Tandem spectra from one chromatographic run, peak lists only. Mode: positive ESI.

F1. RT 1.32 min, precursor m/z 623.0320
|| m/e || INTENSITY ||
|| 289.943 || 608 ||
|| 331.955 || 845 ||
|| 351.959 || 783 ||
|| 393.971 || 1903 ||
|| 413.978 || 1460 ||
|| 415.974 || 1182 ||
|| 455.988 || 1606 ||
|| 457.982 || 572 ||
|| 475.994 || 1949 ||
|| 477.990 || 3723 ||
|| 540.005 || 9962 ||
|| 541.009 || 1095 ||
|| 558.016 || 3432 ||
|| 623.032 || 10000 ||

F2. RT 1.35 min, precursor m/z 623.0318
|| m/e || INTENSITY ||
|| 289.943 || 604 ||
|| 331.955 || 1002 ||
|| 351.960 || 879 ||
|| 393.971 || 1708 ||
|| 413.977 || 1182 ||
|| 415.974 || 1363 ||
|| 455.987 || 1651 ||
|| 457.983 || 462 ||
|| 475.994 || 2337 ||
|| 477.990 || 3468 ||
|| 540.006 || 9410 ||
|| 541.010 || 863 ||
|| 558.016 || 3573 ||
|| 623.032 || 10000 ||

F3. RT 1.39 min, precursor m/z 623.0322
|| m/e || INTENSITY ||
|| 289.944 || 542 ||
|| 331.954 || 1084 ||
|| 351.961 || 842 ||
|| 393.971 || 2216 ||
|| 413.977 || 1440 ||
|| 415.973 || 1692 ||
|| 455.989 || 1523 ||
|| 457.983 || 678 ||
|| 475.993 || 1920 ||
|| 477.990 || 3707 ||
|| 540.006 || 9784 ||
|| 541.008 || 988 ||
|| 558.018 || 3532 ||
|| 623.032 || 10000 ||

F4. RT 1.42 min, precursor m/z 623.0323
|| m/e || INTENSITY ||
|| 331.955 || 950 ||
|| 351.960 || 617 ||
|| 353.956 || 514 ||
|| 393.970 || 2045 ||
|| 413.978 || 1257 ||
|| 415.973 || 1413 ||
|| 455.989 || 1567 ||
|| 457.982 || 566 ||
|| 475.994 || 1985 ||
|| 477.990 || 3579 ||
|| 540.006 || 9350 ||
|| 541.010 || 897 ||
|| 558.017 || 3252 ||
|| 623.032 || 10000 ||

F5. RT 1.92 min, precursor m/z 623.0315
|| m/e || INTENSITY ||
|| 289.943 || 590 ||
|| 331.955 || 898 ||
|| 351.960 || 751 ||
|| 353.955 || 521 ||
|| 393.971 || 1736 ||
|| 413.976 || 1190 ||
|| 415.972 || 1206 ||
|| 455.986 || 1383 ||
|| 475.994 || 1833 ||
|| 477.990 || 3359 ||
|| 540.005 || 8694 ||
|| 541.009 || 928 ||
|| 558.017 || 3317 ||
|| 623.031 || 10000 ||

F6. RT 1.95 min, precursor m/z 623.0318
|| m/e || INTENSITY ||
|| 331.953 || 946 ||
|| 351.961 || 746 ||
|| 353.954 || 498 ||
|| 393.970 || 1761 ||
|| 413.976 || 1202 ||
|| 415.973 || 1102 ||
|| 455.986 || 1721 ||
|| 457.985 || 596 ||
|| 475.995 || 1998 ||
|| 477.990 || 3492 ||
|| 540.006 || 9171 ||
|| 541.008 || 968 ||
|| 558.017 || 3315 ||
|| 623.033 || 10000 ||

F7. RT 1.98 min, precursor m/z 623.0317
|| m/e || INTENSITY ||
|| 331.954 || 972 ||
|| 351.961 || 871 ||
|| 353.957 || 468 ||
|| 393.971 || 1929 ||
|| 413.977 || 1418 ||
|| 415.973 || 1309 ||
|| 455.988 || 1841 ||
|| 457.984 || 653 ||
|| 475.994 || 2191 ||
|| 477.989 || 3582 ||
|| 540.006 || 9235 ||
|| 541.010 || 1071 ||
|| 558.017 || 3552 ||
|| 623.032 || 10000 ||

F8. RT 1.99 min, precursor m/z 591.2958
|| m/e || INTENSITY ||
|| 110.070 || 2041 ||
|| 157.098 || 2876 ||
|| 185.093 || 3027 ||
|| 187.110 || 1321 ||
|| 223.156 || 2454 ||
|| 251.154 || 2338 ||
|| 332.146 || 10000 ||
|| 333.146 || 1877 ||
|| 362.199 || 1072 ||
|| 379.212 || 1260 ||
|| 411.730 || 1587 ||
|| 424.719 || 2114 ||
|| 582.289 || 1775 ||
|| 591.291 || 2749 ||

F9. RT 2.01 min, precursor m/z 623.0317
|| m/e || INTENSITY ||
|| 289.943 || 513 ||
|| 331.955 || 844 ||
|| 351.961 || 765 ||
|| 353.955 || 437 ||
|| 393.971 || 1868 ||
|| 413.976 || 1277 ||
|| 415.972 || 1208 ||
|| 455.987 || 1388 ||
|| 475.993 || 2062 ||
|| 477.989 || 3535 ||
|| 540.005 || 8756 ||
|| 541.007 || 968 ||
|| 558.017 || 3120 ||
|| 623.032 || 10000 ||

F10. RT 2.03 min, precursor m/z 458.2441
|| m/e || INTENSITY ||
|| 70.067 || 1252 ||
|| 86.097 || 3562 ||
|| 129.102 || 2644 ||
|| 131.119 || 1429 ||
|| 187.107 || 1213 ||
|| 203.103 || 10000 ||
|| 227.139 || 966 ||
|| 239.152 || 1422 ||
|| 240.133 || 1731 ||
|| 242.150 || 1299 ||
|| 341.255 || 1445 ||
|| 373.175 || 1213 ||
|| 444.250 || 1089 ||
|| 456.249 || 1028 ||

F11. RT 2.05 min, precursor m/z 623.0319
|| m/e || INTENSITY ||
|| 289.944 || 441 ||
|| 331.953 || 858 ||
|| 351.961 || 615 ||
|| 393.971 || 1623 ||
|| 413.979 || 1034 ||
|| 415.972 || 1078 ||
|| 455.989 || 1375 ||
|| 457.983 || 522 ||
|| 475.994 || 1604 ||
|| 477.989 || 3085 ||
|| 540.006 || 8043 ||
|| 541.008 || 1015 ||
|| 558.017 || 2953 ||
|| 623.032 || 10000 ||

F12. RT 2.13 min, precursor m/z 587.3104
|| m/e || INTENSITY ||
|| 86.096 || 842 ||
|| 110.071 || 1198 ||
|| 129.102 || 925 ||
|| 185.094 || 1068 ||
|| 217.119 || 10000 ||
|| 219.099 || 835 ||
|| 223.157 || 1858 ||
|| 244.131 || 1146 ||
|| 332.146 || 4065 ||
|| 379.207 || 1036 ||
|| 414.202 || 1825 ||
|| 558.012 || 1864 ||
|| 585.293 || 1470 ||
|| 587.312 || 2732 ||

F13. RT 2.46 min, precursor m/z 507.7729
|| m/e || INTENSITY ||
|| 70.066 || 1678 ||
|| 110.072 || 1201 ||
|| 155.091 || 1040 ||
|| 217.119 || 8672 ||
|| 266.126 || 2593 ||
|| 314.172 || 10000 ||
|| 315.175 || 2063 ||
|| 345.168 || 1371 ||
|| 363.177 || 2455 ||
|| 446.216 || 1091 ||
|| 473.226 || 1427 ||
|| 474.211 || 3354 ||
|| 476.262 || 1444 ||
|| 491.235 || 1855 ||

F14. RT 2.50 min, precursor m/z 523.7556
|| m/e || INTENSITY ||
|| 70.067 || 1320 ||
|| 86.098 || 1317 ||
|| 110.071 || 911 ||
|| 129.103 || 2324 ||
|| 133.061 || 768 ||
|| 199.107 || 962 ||
|| 201.124 || 1127 ||
|| 217.119 || 10000 ||
|| 218.122 || 945 ||
|| 229.119 || 740 ||
|| 244.127 || 932 ||
|| 245.114 || 3018 ||
|| 261.126 || 1594 ||
|| 314.172 || 3079 ||

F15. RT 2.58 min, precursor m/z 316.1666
|| m/e || INTENSITY ||
|| 70.066 || 1978 ||
|| 104.053 || 427 ||
|| 112.088 || 971 ||
|| 129.103 || 432 ||
|| 157.109 || 421 ||
|| 183.125 || 1161 ||
|| 195.078 || 533 ||
|| 200.152 || 2220 ||
|| 213.088 || 1421 ||
|| 227.115 || 992 ||
|| 229.155 || 789 ||
|| 255.110 || 1047 ||
|| 272.136 || 10000 ||
|| 273.140 || 1103 ||

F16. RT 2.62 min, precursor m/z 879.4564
|| m/e || INTENSITY ||
|| 155.083 || 807 ||
|| 187.107 || 665 ||
|| 268.130 || 654 ||
|| 325.152 || 632 ||
|| 357.178 || 1207 ||
|| 454.230 || 10000 ||
|| 455.233 || 2175 ||
|| 511.251 || 4705 ||
|| 512.254 || 1210 ||
|| 523.287 || 1107 ||
|| 693.356 || 956 ||
|| 721.390 || 911 ||
|| 722.392 || 529 ||
|| 879.457 || 9834 ||

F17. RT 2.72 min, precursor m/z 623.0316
|| m/e || INTENSITY ||
|| 331.953 || 862 ||
|| 351.961 || 816 ||
|| 353.957 || 464 ||
|| 393.971 || 1621 ||
|| 413.977 || 1113 ||
|| 415.974 || 1082 ||
|| 455.987 || 1468 ||
|| 457.983 || 464 ||
|| 475.994 || 1723 ||
|| 477.990 || 3392 ||
|| 540.006 || 7868 ||
|| 541.009 || 790 ||
|| 558.017 || 3074 ||
|| 623.033 || 10000 ||

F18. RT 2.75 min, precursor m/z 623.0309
|| m/e || INTENSITY ||
|| 331.956 || 799 ||
|| 351.961 || 581 ||
|| 353.957 || 478 ||
|| 393.971 || 1528 ||
|| 413.979 || 907 ||
|| 415.974 || 905 ||
|| 455.988 || 1409 ||
|| 457.984 || 538 ||
|| 475.994 || 2057 ||
|| 477.990 || 3241 ||
|| 540.007 || 8301 ||
|| 541.011 || 844 ||
|| 558.018 || 2604 ||
|| 623.033 || 10000 ||

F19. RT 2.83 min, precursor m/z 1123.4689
|| m/e || INTENSITY ||
|| 110.072 || 651 ||
|| 253.129 || 1552 ||
|| 439.148 || 645 ||
|| 567.198 || 897 ||
|| 576.349 || 589 ||
|| 737.399 || 589 ||
|| 793.239 || 856 ||
|| 1065.944 || 794 ||
|| 1066.425 || 577 ||
|| 1073.979 || 2910 ||
|| 1074.483 || 3014 ||
|| 1074.986 || 1714 ||
|| 1075.482 || 613 ||
|| 1123.470 || 10000 ||

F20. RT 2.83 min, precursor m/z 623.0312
|| m/e || INTENSITY ||
|| 289.943 || 459 ||
|| 331.953 || 865 ||
|| 351.960 || 666 ||
|| 393.970 || 1602 ||
|| 413.979 || 939 ||
|| 415.972 || 1180 ||
|| 455.987 || 1622 ||
|| 457.982 || 620 ||
|| 475.993 || 1791 ||
|| 477.990 || 3299 ||
|| 540.006 || 8181 ||
|| 541.011 || 890 ||
|| 558.017 || 3224 ||
|| 623.032 || 10000 ||

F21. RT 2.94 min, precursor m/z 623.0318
|| m/e || INTENSITY ||
|| 331.955 || 947 ||
|| 351.961 || 622 ||
|| 353.958 || 387 ||
|| 393.971 || 1568 ||
|| 413.977 || 917 ||
|| 415.973 || 1030 ||
|| 455.987 || 1432 ||
|| 457.984 || 450 ||
|| 475.995 || 1604 ||
|| 477.989 || 3220 ||
|| 540.007 || 8724 ||
|| 541.009 || 793 ||
|| 558.016 || 3060 ||
|| 623.032 || 10000 ||

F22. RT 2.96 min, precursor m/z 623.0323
|| m/e || INTENSITY ||
|| 289.944 || 575 ||
|| 331.954 || 980 ||
|| 351.962 || 635 ||
|| 393.971 || 1704 ||
|| 413.975 || 914 ||
|| 415.973 || 1045 ||
|| 455.988 || 1405 ||
|| 457.982 || 592 ||
|| 475.993 || 1853 ||
|| 477.991 || 3234 ||
|| 540.007 || 8670 ||
|| 541.010 || 764 ||
|| 558.017 || 2911 ||
|| 623.033 || 10000 ||

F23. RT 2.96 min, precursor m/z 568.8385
|| m/e || INTENSITY ||
|| 70.067 || 525 ||
|| 86.098 || 272 ||
|| 129.103 || 611 ||
|| 133.061 || 569 ||
|| 198.124 || 270 ||
|| 213.088 || 1216 ||
|| 226.120 || 1399 ||
|| 230.114 || 10000 ||
|| 231.118 || 1215 ||
|| 329.182 || 329 ||
|| 339.204 || 1020 ||
|| 468.246 || 2067 ||
|| 469.250 || 596 ||
|| 567.314 || 286 ||

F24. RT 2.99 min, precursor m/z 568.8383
|| m/e || INTENSITY ||
|| 70.066 || 599 ||
|| 86.097 || 417 ||
|| 129.103 || 673 ||
|| 133.062 || 428 ||
|| 198.123 || 332 ||
|| 213.087 || 1542 ||
|| 226.119 || 1534 ||
|| 230.115 || 10000 ||
|| 231.117 || 1407 ||
|| 243.140 || 392 ||
|| 329.183 || 314 ||
|| 339.204 || 1224 ||
|| 468.246 || 2122 ||
|| 469.246 || 779 ||

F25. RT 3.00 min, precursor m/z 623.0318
|| m/e || INTENSITY ||
|| 289.943 || 436 ||
|| 331.954 || 738 ||
|| 351.961 || 619 ||
|| 393.972 || 1566 ||
|| 413.979 || 1189 ||
|| 415.973 || 1149 ||
|| 455.988 || 1308 ||
|| 457.984 || 502 ||
|| 475.993 || 1654 ||
|| 477.989 || 3350 ||
|| 540.007 || 8359 ||
|| 541.009 || 818 ||
|| 558.016 || 2891 ||
|| 623.032 || 10000 ||

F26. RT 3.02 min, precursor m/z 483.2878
|| m/e || INTENSITY ||
|| 70.067 || 1541 ||
|| 86.097 || 584 ||
|| 183.151 || 2142 ||
|| 211.145 || 2147 ||
|| 215.140 || 10000 ||
|| 216.143 || 1489 ||
|| 230.115 || 583 ||
|| 294.182 || 598 ||
|| 308.198 || 1294 ||
|| 312.193 || 932 ||
|| 316.187 || 454 ||
|| 391.234 || 743 ||
|| 409.245 || 1149 ||
|| 440.253 || 532 ||

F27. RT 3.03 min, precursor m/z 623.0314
|| m/e || INTENSITY ||
|| 289.943 || 613 ||
|| 331.953 || 1043 ||
|| 351.960 || 749 ||
|| 393.972 || 1617 ||
|| 413.978 || 988 ||
|| 415.973 || 1121 ||
|| 455.988 || 1419 ||
|| 457.983 || 462 ||
|| 475.995 || 1887 ||
|| 477.989 || 3655 ||
|| 540.007 || 8544 ||
|| 541.008 || 928 ||
|| 558.017 || 3108 ||
|| 623.032 || 10000 ||

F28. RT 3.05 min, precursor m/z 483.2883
|| m/e || INTENSITY ||
|| 70.066 || 1487 ||
|| 86.098 || 783 ||
|| 183.150 || 1913 ||
|| 195.114 || 511 ||
|| 211.145 || 1738 ||
|| 215.140 || 10000 ||
|| 216.142 || 1362 ||
|| 308.198 || 1080 ||
|| 312.193 || 750 ||
|| 316.188 || 605 ||
|| 391.237 || 480 ||
|| 409.245 || 1042 ||
|| 426.272 || 527 ||
|| 440.252 || 549 ||

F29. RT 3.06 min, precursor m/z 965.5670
|| m/e || INTENSITY ||
|| 183.150 || 787 ||
|| 211.145 || 1292 ||
|| 215.140 || 605 ||
|| 308.198 || 1139 ||
|| 421.283 || 710 ||
|| 638.351 || 947 ||
|| 650.386 || 1298 ||
|| 733.424 || 818 ||
|| 751.436 || 3750 ||
|| 752.440 || 1473 ||
|| 755.428 || 580 ||
|| 852.484 || 1697 ||
|| 853.486 || 718 ||
|| 965.566 || 10000 ||

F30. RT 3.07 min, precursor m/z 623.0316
|| m/e || INTENSITY ||
|| 217.134 || 760 ||
|| 245.130 || 494 ||
|| 331.955 || 830 ||
|| 351.962 || 781 ||
|| 393.971 || 1556 ||
|| 413.976 || 1068 ||
|| 415.972 || 1196 ||
|| 455.988 || 1474 ||
|| 475.994 || 2027 ||
|| 477.989 || 3151 ||
|| 540.006 || 8445 ||
|| 541.010 || 891 ||
|| 558.018 || 2992 ||
|| 623.032 || 10000 ||

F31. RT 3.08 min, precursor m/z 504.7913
|| m/e || INTENSITY ||
|| 70.067 || 1353 ||
|| 133.061 || 955 ||
|| 169.135 || 681 ||
|| 197.129 || 942 ||
|| 213.088 || 2028 ||
|| 215.141 || 580 ||
|| 226.120 || 2183 ||
|| 230.114 || 10000 ||
|| 231.118 || 1110 ||
|| 325.188 || 1212 ||
|| 339.204 || 1760 ||
|| 438.273 || 947 ||
|| 468.247 || 2433 ||
|| 469.248 || 664 ||

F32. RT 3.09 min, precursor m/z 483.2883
|| m/e || INTENSITY ||
|| 70.066 || 1614 ||
|| 86.097 || 762 ||
|| 183.150 || 1539 ||
|| 195.114 || 416 ||
|| 211.147 || 1775 ||
|| 215.140 || 10000 ||
|| 216.144 || 1284 ||
|| 294.188 || 414 ||
|| 308.200 || 1177 ||
|| 312.192 || 492 ||
|| 316.189 || 629 ||
|| 391.235 || 626 ||
|| 409.244 || 845 ||
|| 426.273 || 747 ||

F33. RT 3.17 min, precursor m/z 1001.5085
|| m/e || INTENSITY ||
|| 230.115 || 1058 ||
|| 261.123 || 412 ||
|| 337.225 || 1227 ||
|| 365.220 || 1785 ||
|| 366.222 || 315 ||
|| 512.288 || 352 ||
|| 594.325 || 3616 ||
|| 595.327 || 1028 ||
|| 741.392 || 628 ||
|| 744.409 || 520 ||
|| 772.403 || 1508 ||
|| 773.410 || 538 ||
|| 984.482 || 394 ||
|| 1001.508 || 10000 ||

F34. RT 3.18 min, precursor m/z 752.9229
|| m/e || INTENSITY ||
|| 215.140 || 10000 ||
|| 216.143 || 1337 ||
|| 226.119 || 1359 ||
|| 316.188 || 1763 ||
|| 340.162 || 2888 ||
|| 344.182 || 1910 ||
|| 425.249 || 994 ||
|| 453.247 || 2878 ||
|| 588.302 || 986 ||
|| 635.350 || 1407 ||
|| 636.345 || 1025 ||
|| 638.351 || 2634 ||
|| 653.361 || 4111 ||
|| 654.367 || 1661 ||

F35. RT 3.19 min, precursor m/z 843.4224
|| m/e || INTENSITY ||
|| 229.155 || 404 ||
|| 230.111 || 219 ||
|| 244.129 || 223 ||
|| 341.178 || 202 ||
|| 428.217 || 221 ||
|| 440.250 || 208 ||
|| 530.303 || 154 ||
|| 552.284 || 146 ||
|| 574.260 || 160 ||
|| 603.357 || 360 ||
|| 604.354 || 146 ||
|| 744.352 || 394 ||
|| 745.359 || 257 ||
|| 843.422 || 10000 ||

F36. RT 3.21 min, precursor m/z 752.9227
|| m/e || INTENSITY ||
|| 215.140 || 10000 ||
|| 216.143 || 1376 ||
|| 226.120 || 1897 ||
|| 230.114 || 930 ||
|| 316.189 || 2023 ||
|| 340.163 || 2683 ||
|| 453.248 || 2874 ||
|| 537.300 || 1095 ||
|| 540.280 || 978 ||
|| 635.352 || 1486 ||
|| 636.345 || 1236 ||
|| 638.350 || 2469 ||
|| 653.362 || 3691 ||
|| 654.364 || 1421 ||

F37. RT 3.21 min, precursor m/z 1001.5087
|| m/e || INTENSITY ||
|| 229.157 || 479 ||
|| 230.114 || 1081 ||
|| 337.224 || 1077 ||
|| 338.229 || 363 ||
|| 365.218 || 1913 ||
|| 366.224 || 385 ||
|| 440.257 || 461 ||
|| 594.326 || 4329 ||
|| 595.328 || 1039 ||
|| 741.391 || 553 ||
|| 744.405 || 551 ||
|| 772.405 || 1317 ||
|| 773.404 || 723 ||
|| 1001.508 || 10000 ||

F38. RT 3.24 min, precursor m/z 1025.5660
|| m/e || INTENSITY ||
|| 245.116 || 570 ||
|| 342.183 || 989 ||
|| 373.171 || 536 ||
|| 455.267 || 960 ||
|| 583.325 || 3450 ||
|| 584.327 || 1075 ||
|| 653.401 || 771 ||
|| 781.461 || 3665 ||
|| 782.465 || 1987 ||
|| 783.468 || 494 ||
|| 827.430 || 10000 ||
|| 828.434 || 4727 ||
|| 829.435 || 1329 ||
|| 1025.567 || 3584 ||

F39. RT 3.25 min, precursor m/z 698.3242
|| m/e || INTENSITY ||
|| 70.067 || 1064 ||
|| 171.076 || 792 ||
|| 185.092 || 720 ||
|| 189.087 || 1562 ||
|| 212.105 || 1118 ||
|| 217.083 || 5693 ||
|| 229.156 || 10000 ||
|| 230.159 || 1333 ||
|| 288.120 || 1715 ||
|| 440.250 || 1703 ||
|| 462.234 || 766 ||
|| 554.770 || 1669 ||
|| 555.271 || 1107 ||
|| 622.029 || 740 ||

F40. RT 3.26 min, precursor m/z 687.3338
|| m/e || INTENSITY ||
|| 70.067 || 668 ||
|| 167.081 || 545 ||
|| 183.150 || 592 ||
|| 212.104 || 2167 ||
|| 213.123 || 983 ||
|| 217.082 || 1932 ||
|| 229.155 || 10000 ||
|| 230.157 || 1135 ||
|| 288.118 || 814 ||
|| 309.149 || 671 ||
|| 343.197 || 518 ||
|| 440.251 || 1488 ||
|| 534.219 || 1443 ||
|| 647.304 || 635 ||

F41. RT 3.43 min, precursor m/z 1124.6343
|| m/e || INTENSITY ||
|| 344.179 || 1082 ||
|| 455.264 || 1224 ||
|| 472.245 || 1216 ||
|| 472.285 || 1039 ||
|| 583.324 || 4309 ||
|| 584.326 || 1066 ||
|| 653.402 || 1326 ||
|| 781.460 || 4451 ||
|| 782.467 || 1755 ||
|| 783.463 || 823 ||
|| 926.498 || 10000 ||
|| 927.504 || 4404 ||
|| 928.509 || 1562 ||
|| 1124.637 || 4360 ||

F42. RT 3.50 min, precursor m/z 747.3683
|| m/e || INTENSITY ||
|| 70.067 || 1340 ||
|| 86.097 || 1691 ||
|| 116.071 || 1118 ||
|| 136.078 || 989 ||
|| 213.126 || 718 ||
|| 233.130 || 10000 ||
|| 234.135 || 1886 ||
|| 261.125 || 6045 ||
|| 262.129 || 708 ||
|| 279.141 || 1000 ||
|| 372.195 || 1519 ||
|| 376.190 || 5732 ||
|| 420.221 || 789 ||
|| 469.247 || 2690 ||

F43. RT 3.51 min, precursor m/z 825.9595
|| m/e || INTENSITY ||
|| 227.103 || 3086 ||
|| 230.115 || 2184 ||
|| 296.197 || 1646 ||
|| 331.164 || 1902 ||
|| 344.183 || 10000 ||
|| 345.185 || 1935 ||
|| 395.263 || 1232 ||
|| 455.267 || 1112 ||
|| 583.325 || 3892 ||
|| 584.326 || 1835 ||
|| 626.352 || 1426 ||
|| 707.410 || 2251 ||
|| 725.420 || 4319 ||
|| 726.424 || 2198 ||

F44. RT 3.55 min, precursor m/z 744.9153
|| m/e || INTENSITY ||
|| 70.067 || 1074 ||
|| 169.135 || 6089 ||
|| 197.130 || 1443 ||
|| 229.156 || 10000 ||
|| 230.159 || 1033 ||
|| 310.213 || 827 ||
|| 338.136 || 3953 ||
|| 339.137 || 1034 ||
|| 409.209 || 3616 ||
|| 437.204 || 5142 ||
|| 438.207 || 1758 ||
|| 550.284 || 1182 ||
|| 625.379 || 929 ||
|| 686.403 || 859 ||

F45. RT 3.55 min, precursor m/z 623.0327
|| m/e || INTENSITY ||
|| 289.943 || 583 ||
|| 331.954 || 854 ||
|| 351.962 || 613 ||
|| 393.970 || 1676 ||
|| 413.977 || 1146 ||
|| 415.973 || 1192 ||
|| 455.987 || 1503 ||
|| 457.982 || 497 ||
|| 475.994 || 2162 ||
|| 477.990 || 3316 ||
|| 540.007 || 9355 ||
|| 541.007 || 940 ||
|| 558.016 || 3126 ||
|| 623.033 || 10000 ||

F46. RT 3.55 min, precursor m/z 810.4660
|| m/e || INTENSITY ||
|| 169.133 || 260 ||
|| 195.113 || 278 ||
|| 200.139 || 623 ||
|| 228.134 || 272 ||
|| 263.140 || 2668 ||
|| 264.144 || 374 ||
|| 296.197 || 284 ||
|| 360.193 || 10000 ||
|| 361.197 || 2096 ||
|| 362.197 || 423 ||
|| 459.261 || 412 ||
|| 537.307 || 359 ||
|| 638.354 || 539 ||
|| 639.362 || 301 ||

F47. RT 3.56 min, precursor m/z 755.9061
|| m/e || INTENSITY ||
|| 70.067 || 487 ||
|| 169.135 || 769 ||
|| 229.155 || 1472 ||
|| 263.139 || 3340 ||
|| 360.193 || 10000 ||
|| 361.196 || 2661 ||
|| 409.215 || 919 ||
|| 437.206 || 798 ||
|| 550.283 || 535 ||
|| 622.027 || 1260 ||
|| 635.864 || 505 ||
|| 638.357 || 685 ||
|| 751.432 || 597 ||
|| 755.904 || 3860 ||

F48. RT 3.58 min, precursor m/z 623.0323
|| m/e || INTENSITY ||
|| 289.942 || 538 ||
|| 331.954 || 897 ||
|| 351.963 || 665 ||
|| 353.956 || 479 ||
|| 393.970 || 1864 ||
|| 413.977 || 1218 ||
|| 415.974 || 1265 ||
|| 455.988 || 1719 ||
|| 475.993 || 2305 ||
|| 477.990 || 3807 ||
|| 540.006 || 9274 ||
|| 541.008 || 1001 ||
|| 558.015 || 3079 ||
|| 623.031 || 10000 ||

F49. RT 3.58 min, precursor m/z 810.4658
|| m/e || INTENSITY ||
|| 228.131 || 358 ||
|| 263.138 || 1664 ||
|| 264.142 || 281 ||
|| 308.200 || 331 ||
|| 360.192 || 10000 ||
|| 361.197 || 1837 ||
|| 362.197 || 337 ||
|| 459.258 || 308 ||
|| 537.305 || 257 ||
|| 620.349 || 204 ||
|| 638.348 || 480 ||

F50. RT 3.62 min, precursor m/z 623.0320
|| m/e || INTENSITY ||
|| 289.943 || 507 ||
|| 331.956 || 829 ||
|| 351.960 || 706 ||
|| 393.972 || 1694 ||
|| 413.978 || 1394 ||
|| 415.972 || 1336 ||
|| 455.987 || 1360 ||
|| 457.984 || 597 ||
|| 475.996 || 2066 ||
|| 477.990 || 3658 ||
|| 540.006 || 8901 ||
|| 541.010 || 939 ||
|| 558.016 || 2786 ||
|| 623.032 || 10000 ||

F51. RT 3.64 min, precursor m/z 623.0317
|| m/e || INTENSITY ||
|| 289.944 || 616 ||
|| 331.955 || 769 ||
|| 351.961 || 567 ||
|| 393.971 || 1823 ||
|| 413.977 || 1135 ||
|| 415.974 || 1421 ||
|| 455.988 || 1369 ||
|| 457.983 || 583 ||
|| 475.994 || 1655 ||
|| 477.990 || 3619 ||
|| 540.006 || 9140 ||
|| 541.009 || 884 ||
|| 558.016 || 3088 ||
|| 623.032 || 10000 ||

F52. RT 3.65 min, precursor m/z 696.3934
|| m/e || INTENSITY ||
|| 107.967 || 979 ||
|| 200.139 || 4045 ||
|| 245.114 || 10000 ||
|| 246.119 || 1128 ||
|| 342.182 || 1466 ||
|| 427.275 || 1001 ||
|| 455.264 || 1648 ||
|| 472.290 || 775 ||
|| 486.270 || 1176 ||
|| 537.300 || 764 ||
|| 583.322 || 3628 ||
|| 584.326 || 1143 ||
|| 622.031 || 2639 ||
|| 638.352 || 1212 ||

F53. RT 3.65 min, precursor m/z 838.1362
|| m/e || INTENSITY ||
|| 120.082 || 1115 ||
|| 245.114 || 10000 ||
|| 246.119 || 1082 ||
|| 340.164 || 1378 ||
|| 342.180 || 921 ||
|| 453.243 || 1476 ||
|| 455.266 || 1561 ||
|| 472.288 || 856 ||
|| 583.325 || 2881 ||
|| 584.328 || 1331 ||
|| 638.352 || 1007 ||
|| 653.368 || 2769 ||
|| 654.364 || 991 ||
|| 827.441 || 996 ||

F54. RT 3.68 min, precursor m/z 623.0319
|| m/e || INTENSITY ||
|| 289.944 || 557 ||
|| 331.954 || 966 ||
|| 351.962 || 718 ||
|| 393.972 || 1409 ||
|| 413.976 || 1155 ||
|| 415.972 || 1028 ||
|| 455.988 || 1293 ||
|| 457.984 || 490 ||
|| 475.993 || 1926 ||
|| 477.990 || 3360 ||
|| 540.006 || 8008 ||
|| 541.007 || 836 ||
|| 558.016 || 3144 ||
|| 623.033 || 10000 ||

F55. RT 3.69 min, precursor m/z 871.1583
|| m/e || INTENSITY ||
|| 199.109 || 839 ||
|| 227.104 || 2119 ||
|| 340.163 || 969 ||
|| 342.180 || 1171 ||
|| 344.182 || 10000 ||
|| 345.186 || 1577 ||
|| 453.247 || 1427 ||
|| 455.264 || 880 ||
|| 583.324 || 3894 ||
|| 584.323 || 1482 ||
|| 635.354 || 918 ||
|| 638.353 || 1259 ||
|| 653.361 || 3672 ||
|| 654.364 || 1348 ||

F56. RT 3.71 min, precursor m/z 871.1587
|| m/e || INTENSITY ||
|| 199.110 || 851 ||
|| 227.103 || 2274 ||
|| 229.118 || 865 ||
|| 342.184 || 949 ||
|| 344.182 || 10000 ||
|| 345.185 || 2048 ||
|| 453.246 || 770 ||
|| 455.264 || 1293 ||
|| 583.325 || 3330 ||
|| 584.324 || 1146 ||
|| 635.362 || 741 ||
|| 636.350 || 901 ||
|| 638.348 || 862 ||
|| 653.364 || 3699 ||

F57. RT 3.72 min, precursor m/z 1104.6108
|| m/e || INTENSITY ||
|| 200.139 || 842 ||
|| 245.113 || 805 ||
|| 344.183 || 10000 ||
|| 345.186 || 1564 ||
|| 472.243 || 987 ||
|| 583.326 || 1523 ||
|| 865.482 || 883 ||
|| 926.501 || 3989 ||
|| 927.505 || 2029 ||
|| 948.477 || 1011 ||
|| 990.544 || 2203 ||
|| 991.042 || 2450 ||
|| 991.559 || 1183 ||
|| 1104.618 || 1219 ||

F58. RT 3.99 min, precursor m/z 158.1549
|| m/e || INTENSITY ||
|| 61.012 || 430 ||
|| 63.998 || 1267 ||
|| 79.023 || 10000 ||
|| 81.018 || 1072 ||
|| 130.068 || 615 ||
|| 143.075 || 323 ||
|| 158.153 || 444 ||

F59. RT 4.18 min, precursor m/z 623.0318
|| m/e || INTENSITY ||
|| 289.944 || 529 ||
|| 331.954 || 728 ||
|| 351.962 || 593 ||
|| 393.971 || 1697 ||
|| 413.978 || 1121 ||
|| 415.972 || 990 ||
|| 455.989 || 1217 ||
|| 457.984 || 514 ||
|| 475.994 || 1898 ||
|| 477.989 || 3253 ||
|| 540.006 || 8594 ||
|| 541.007 || 866 ||
|| 558.017 || 2977 ||
|| 623.032 || 10000 ||

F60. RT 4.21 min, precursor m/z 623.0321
|| m/e || INTENSITY ||
|| 289.943 || 710 ||
|| 331.957 || 874 ||
|| 351.962 || 729 ||
|| 393.970 || 1774 ||
|| 413.977 || 1296 ||
|| 415.974 || 1172 ||
|| 455.987 || 1558 ||
|| 457.981 || 536 ||
|| 475.995 || 2206 ||
|| 477.989 || 3216 ||
|| 540.006 || 9096 ||
|| 541.009 || 954 ||
|| 558.016 || 2861 ||
|| 623.032 || 10000 ||

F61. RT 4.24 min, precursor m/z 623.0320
|| m/e || INTENSITY ||
|| 289.946 || 469 ||
|| 331.955 || 1004 ||
|| 351.961 || 1009 ||
|| 393.971 || 2001 ||
|| 413.976 || 1298 ||
|| 415.973 || 1363 ||
|| 455.987 || 1886 ||
|| 457.983 || 524 ||
|| 475.993 || 2225 ||
|| 477.990 || 3667 ||
|| 540.006 || 10000 ||
|| 541.010 || 811 ||
|| 558.017 || 3333 ||
|| 623.032 || 9727 ||

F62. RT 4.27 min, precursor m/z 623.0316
|| m/e || INTENSITY ||
|| 289.944 || 515 ||
|| 331.953 || 925 ||
|| 351.961 || 863 ||
|| 353.956 || 469 ||
|| 393.971 || 1887 ||
|| 413.977 || 1319 ||
|| 415.972 || 1316 ||
|| 455.988 || 1690 ||
|| 475.993 || 1946 ||
|| 477.989 || 3494 ||
|| 540.006 || 9481 ||
|| 541.010 || 932 ||
|| 558.017 || 3269 ||
|| 623.032 || 10000 ||

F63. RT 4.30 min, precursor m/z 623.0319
|| m/e || INTENSITY ||
|| 289.944 || 648 ||
|| 331.955 || 1008 ||
|| 333.951 || 488 ||
|| 351.962 || 773 ||
|| 393.971 || 1782 ||
|| 413.976 || 1377 ||
|| 415.972 || 1322 ||
|| 455.987 || 1721 ||
|| 475.994 || 2493 ||
|| 477.989 || 3529 ||
|| 540.006 || 9079 ||
|| 541.006 || 862 ||
|| 558.017 || 3378 ||
|| 623.032 || 10000 ||

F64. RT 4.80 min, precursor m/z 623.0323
|| m/e || INTENSITY ||
|| 289.943 || 474 ||
|| 331.955 || 864 ||
|| 351.962 || 549 ||
|| 393.971 || 1854 ||
|| 413.977 || 1369 ||
|| 415.974 || 1333 ||
|| 455.989 || 1920 ||
|| 457.983 || 516 ||
|| 475.993 || 1838 ||
|| 477.990 || 3389 ||
|| 540.007 || 9177 ||
|| 541.010 || 933 ||
|| 558.017 || 3444 ||
|| 623.032 || 10000 ||

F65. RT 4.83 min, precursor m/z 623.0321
|| m/e || INTENSITY ||
|| 289.944 || 607 ||
|| 331.954 || 860 ||
|| 351.961 || 674 ||
|| 393.969 || 1903 ||
|| 413.977 || 1306 ||
|| 415.972 || 1335 ||
|| 455.988 || 1533 ||
|| 457.982 || 586 ||
|| 475.994 || 2389 ||
|| 477.989 || 3618 ||
|| 540.006 || 9805 ||
|| 541.010 || 1115 ||
|| 558.018 || 3277 ||
|| 623.032 || 10000 ||

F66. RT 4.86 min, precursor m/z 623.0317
|| m/e || INTENSITY ||
|| 289.942 || 484 ||
|| 331.953 || 852 ||
|| 351.961 || 620 ||
|| 393.970 || 1648 ||
|| 413.977 || 1172 ||
|| 415.974 || 1216 ||
|| 455.988 || 1555 ||
|| 457.984 || 568 ||
|| 475.994 || 2098 ||
|| 477.991 || 3443 ||
|| 540.007 || 8923 ||
|| 541.010 || 830 ||
|| 558.015 || 3143 ||
|| 623.033 || 10000 ||

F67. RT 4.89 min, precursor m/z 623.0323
|| m/e || INTENSITY ||
|| 289.943 || 602 ||
|| 331.955 || 935 ||
|| 353.957 || 558 ||
|| 393.971 || 2032 ||
|| 413.977 || 1441 ||
|| 415.973 || 1275 ||
|| 455.986 || 1767 ||
|| 457.984 || 722 ||
|| 475.994 || 2249 ||
|| 477.990 || 4086 ||
|| 540.006 || 9896 ||
|| 541.007 || 1169 ||
|| 558.016 || 3739 ||
|| 623.031 || 10000 ||

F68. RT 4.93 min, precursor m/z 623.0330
|| m/e || INTENSITY ||
|| 289.943 || 574 ||
|| 331.955 || 1065 ||
|| 351.962 || 794 ||
|| 393.972 || 1897 ||
|| 413.977 || 1454 ||
|| 415.974 || 1322 ||
|| 455.988 || 1707 ||
|| 475.993 || 1961 ||
|| 477.989 || 3441 ||
|| 478.990 || 643 ||
|| 540.007 || 9212 ||
|| 541.009 || 1216 ||
|| 558.017 || 3517 ||
|| 623.032 || 10000 ||

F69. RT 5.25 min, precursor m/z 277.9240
|| m/e || INTENSITY ||
|| 91.056 || 455 ||
|| 105.070 || 1138 ||
|| 107.967 || 1547 ||
|| 149.024 || 10000 ||
|| 150.028 || 1104 ||
|| 167.034 || 549 ||
|| 191.086 || 957 ||
|| 205.105 || 542 ||
|| 233.129 || 502 ||

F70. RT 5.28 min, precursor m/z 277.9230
|| m/e || INTENSITY ||
|| 105.071 || 569 ||
|| 107.967 || 2432 ||
|| 149.024 || 10000 ||
|| 150.027 || 738 ||
|| 155.086 || 1152 ||
|| 192.095 || 858 ||
|| 192.951 || 626 ||
|| 233.136 || 1019 ||
|| 234.138 || 583 ||

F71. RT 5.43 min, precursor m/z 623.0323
|| m/e || INTENSITY ||
|| 289.945 || 575 ||
|| 331.956 || 803 ||
|| 351.962 || 720 ||
|| 393.970 || 1973 ||
|| 413.977 || 1185 ||
|| 415.973 || 1176 ||
|| 455.986 || 1495 ||
|| 457.983 || 384 ||
|| 475.995 || 1958 ||
|| 477.990 || 3284 ||
|| 540.006 || 8543 ||
|| 541.008 || 1116 ||
|| 558.017 || 2746 ||
|| 623.032 || 10000 ||

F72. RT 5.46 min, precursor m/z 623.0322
|| m/e || INTENSITY ||
|| 289.943 || 633 ||
|| 331.953 || 777 ||
|| 351.960 || 918 ||
|| 393.972 || 2055 ||
|| 413.977 || 1237 ||
|| 415.973 || 1182 ||
|| 455.987 || 1691 ||
|| 457.982 || 658 ||
|| 475.996 || 2079 ||
|| 477.990 || 3649 ||
|| 540.006 || 10000 ||
|| 541.009 || 1025 ||
|| 558.017 || 3509 ||
|| 623.032 || 9592 ||

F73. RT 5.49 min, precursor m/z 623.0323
|| m/e || INTENSITY ||
|| 289.947 || 505 ||
|| 331.953 || 917 ||
|| 353.957 || 700 ||
|| 393.970 || 2070 ||
|| 413.976 || 1362 ||
|| 415.974 || 1394 ||
|| 455.988 || 1971 ||
|| 457.983 || 570 ||
|| 475.994 || 2312 ||
|| 477.991 || 3605 ||
|| 540.006 || 9293 ||
|| 541.006 || 793 ||
|| 558.017 || 3447 ||
|| 623.032 || 10000 ||

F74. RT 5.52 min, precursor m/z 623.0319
|| m/e || INTENSITY ||
|| 289.944 || 527 ||
|| 331.954 || 1010 ||
|| 351.959 || 615 ||
|| 393.972 || 1757 ||
|| 413.976 || 1267 ||
|| 415.974 || 901 ||
|| 455.989 || 1627 ||
|| 457.983 || 519 ||
|| 475.993 || 2044 ||
|| 477.989 || 3752 ||
|| 540.006 || 9344 ||
|| 541.007 || 1027 ||
|| 558.017 || 3234 ||
|| 623.031 || 10000 ||

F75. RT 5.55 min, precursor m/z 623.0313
|| m/e || INTENSITY ||
|| 289.945 || 514 ||
|| 331.954 || 1086 ||
|| 351.961 || 849 ||
|| 393.972 || 1837 ||
|| 413.977 || 1126 ||
|| 415.971 || 1119 ||
|| 455.987 || 1775 ||
|| 457.984 || 698 ||
|| 475.995 || 2025 ||
|| 477.989 || 3577 ||
|| 540.007 || 9388 ||
|| 541.007 || 1146 ||
|| 558.016 || 3435 ||
|| 623.032 || 10000 ||

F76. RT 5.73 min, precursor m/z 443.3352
|| m/e || INTENSITY ||
|| 107.967 || 1674 ||
|| 443.335 || 10000 ||

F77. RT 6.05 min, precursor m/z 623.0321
|| m/e || INTENSITY ||
|| 269.937 || 401 ||
|| 331.954 || 699 ||
|| 351.961 || 632 ||
|| 393.971 || 1751 ||
|| 413.979 || 1155 ||
|| 415.974 || 1191 ||
|| 455.986 || 1679 ||
|| 457.982 || 545 ||
|| 475.993 || 1785 ||
|| 477.991 || 3397 ||
|| 540.006 || 8033 ||
|| 541.009 || 915 ||
|| 558.017 || 3102 ||
|| 623.032 || 10000 ||

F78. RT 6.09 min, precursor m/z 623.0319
|| m/e || INTENSITY ||
|| 289.943 || 578 ||
|| 331.953 || 1144 ||
|| 351.962 || 794 ||
|| 353.955 || 546 ||
|| 393.971 || 1912 ||
|| 413.977 || 1268 ||
|| 415.975 || 1348 ||
|| 455.989 || 1627 ||
|| 475.994 || 2016 ||
|| 477.989 || 3216 ||
|| 540.006 || 8591 ||
|| 541.008 || 1038 ||
|| 558.017 || 2834 ||
|| 623.032 || 10000 ||

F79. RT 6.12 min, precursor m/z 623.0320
|| m/e || INTENSITY ||
|| 289.943 || 640 ||
|| 331.955 || 1020 ||
|| 351.962 || 848 ||
|| 353.956 || 731 ||
|| 393.972 || 1709 ||
|| 413.976 || 1179 ||
|| 415.974 || 1316 ||
|| 455.987 || 1713 ||
|| 475.992 || 1970 ||
|| 477.990 || 3804 ||
|| 540.006 || 9598 ||
|| 541.012 || 1030 ||
|| 558.017 || 3308 ||
|| 623.032 || 10000 ||

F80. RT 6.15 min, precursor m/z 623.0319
|| m/e || INTENSITY ||
|| 289.944 || 469 ||
|| 331.955 || 877 ||
|| 351.959 || 791 ||
|| 393.972 || 1722 ||
|| 413.975 || 1019 ||
|| 415.973 || 1313 ||
|| 455.988 || 1848 ||
|| 457.985 || 524 ||
|| 475.994 || 2044 ||
|| 477.990 || 3276 ||
|| 540.006 || 8794 ||
|| 541.009 || 862 ||
|| 558.016 || 3301 ||
|| 623.033 || 10000 ||

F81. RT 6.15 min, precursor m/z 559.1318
|| m/e || INTENSITY ||
|| 107.967 || 659 ||
|| 162.049 || 475 ||
|| 197.080 || 342 ||
|| 227.039 || 434 ||
|| 265.105 || 348 ||
|| 300.066 || 526 ||
|| 301.065 || 358 ||
|| 356.081 || 496 ||
|| 357.064 || 470 ||
|| 363.182 || 368 ||
|| 373.026 || 373 ||
|| 519.272 || 787 ||
|| 559.132 || 10000 ||

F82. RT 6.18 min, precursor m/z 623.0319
|| m/e || INTENSITY ||
|| 289.943 || 587 ||
|| 291.939 || 604 ||
|| 331.955 || 1298 ||
|| 351.959 || 703 ||
|| 393.972 || 2338 ||
|| 413.978 || 1412 ||
|| 415.973 || 1236 ||
|| 455.987 || 1814 ||
|| 475.993 || 1943 ||
|| 477.991 || 3264 ||
|| 540.006 || 10000 ||
|| 541.007 || 720 ||
|| 558.017 || 3253 ||
|| 623.032 || 9817 ||

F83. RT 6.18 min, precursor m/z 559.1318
|| m/e || INTENSITY ||
|| 107.967 || 1277 ||
|| 176.066 || 657 ||
|| 223.062 || 538 ||
|| 225.045 || 709 ||
|| 301.062 || 799 ||
|| 301.214 || 956 ||
|| 519.269 || 1031 ||
|| 559.129 || 10000 ||

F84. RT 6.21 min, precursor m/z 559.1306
|| m/e || INTENSITY ||
|| 107.969 || 591 ||
|| 184.890 || 858 ||
|| 225.045 || 753 ||
|| 227.055 || 704 ||
|| 314.921 || 542 ||
|| 357.072 || 874 ||
|| 519.254 || 558 ||
|| 559.135 || 10000 ||

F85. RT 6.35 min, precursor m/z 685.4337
|| m/e || INTENSITY ||
|| 107.968 || 808 ||
|| 162.053 || 604 ||
|| 271.116 || 527 ||
|| 519.255 || 646 ||
|| 622.030 || 1575 ||
|| 685.435 || 10000 ||

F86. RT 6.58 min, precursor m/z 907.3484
|| m/e || INTENSITY ||
|| 124.089 || 500 ||
|| 173.080 || 221 ||
|| 247.168 || 522 ||
|| 270.878 || 224 ||
|| 457.194 || 237 ||
|| 907.350 || 10000 ||

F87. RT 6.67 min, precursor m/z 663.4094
|| m/e || INTENSITY ||
|| 184.891 || 652 ||
|| 439.207 || 602 ||
|| 495.266 || 3425 ||
|| 496.266 || 886 ||
|| 497.273 || 341 ||
|| 519.264 || 378 ||
|| 520.262 || 351 ||
|| 551.330 || 2036 ||
|| 552.332 || 778 ||
|| 607.345 || 611 ||
|| 607.392 || 1191 ||
|| 608.394 || 764 ||
|| 660.511 || 346 ||
|| 663.408 || 10000 ||

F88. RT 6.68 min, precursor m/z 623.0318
|| m/e || INTENSITY ||
|| 289.944 || 619 ||
|| 331.954 || 1028 ||
|| 351.962 || 725 ||
|| 393.970 || 1459 ||
|| 413.978 || 1240 ||
|| 415.972 || 1400 ||
|| 455.990 || 1514 ||
|| 475.994 || 2080 ||
|| 477.990 || 3763 ||
|| 540.006 || 9283 ||
|| 541.009 || 1016 ||
|| 558.017 || 3311 ||
|| 559.022 || 500 ||
|| 623.032 || 10000 ||

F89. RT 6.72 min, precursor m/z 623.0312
|| m/e || INTENSITY ||
|| 331.955 || 754 ||
|| 351.959 || 549 ||
|| 353.957 || 433 ||
|| 393.972 || 1418 ||
|| 413.978 || 1101 ||
|| 415.971 || 1034 ||
|| 455.989 || 1418 ||
|| 457.983 || 558 ||
|| 475.994 || 1792 ||
|| 477.990 || 3243 ||
|| 540.006 || 9031 ||
|| 541.007 || 1110 ||
|| 558.016 || 3652 ||
|| 623.032 || 10000 ||

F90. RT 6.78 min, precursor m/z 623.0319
|| m/e || INTENSITY ||
|| 289.942 || 535 ||
|| 331.953 || 710 ||
|| 351.959 || 708 ||
|| 393.971 || 1459 ||
|| 413.976 || 916 ||
|| 415.973 || 944 ||
|| 455.986 || 1216 ||
|| 457.985 || 654 ||
|| 475.995 || 1458 ||
|| 477.989 || 3150 ||
|| 540.005 || 7823 ||
|| 541.007 || 744 ||
|| 558.017 || 3075 ||
|| 623.033 || 10000 ||

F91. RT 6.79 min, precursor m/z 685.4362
|| m/e || INTENSITY ||
|| 107.968 || 277 ||
|| 132.989 || 178 ||
|| 184.888 || 164 ||
|| 223.059 || 170 ||
|| 269.865 || 168 ||
|| 355.067 || 198 ||
|| 685.437 || 10000 ||

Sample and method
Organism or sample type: Bifidobacterium longum subsp. infantis
Instrument: impact HD
This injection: treatment: no compound mix (control); setting: anaerobic; material: bacterial culture; extract: methanol-water (1:1); strain: ATCC 15697; time: 48 h; medium: diluted BHI
Study: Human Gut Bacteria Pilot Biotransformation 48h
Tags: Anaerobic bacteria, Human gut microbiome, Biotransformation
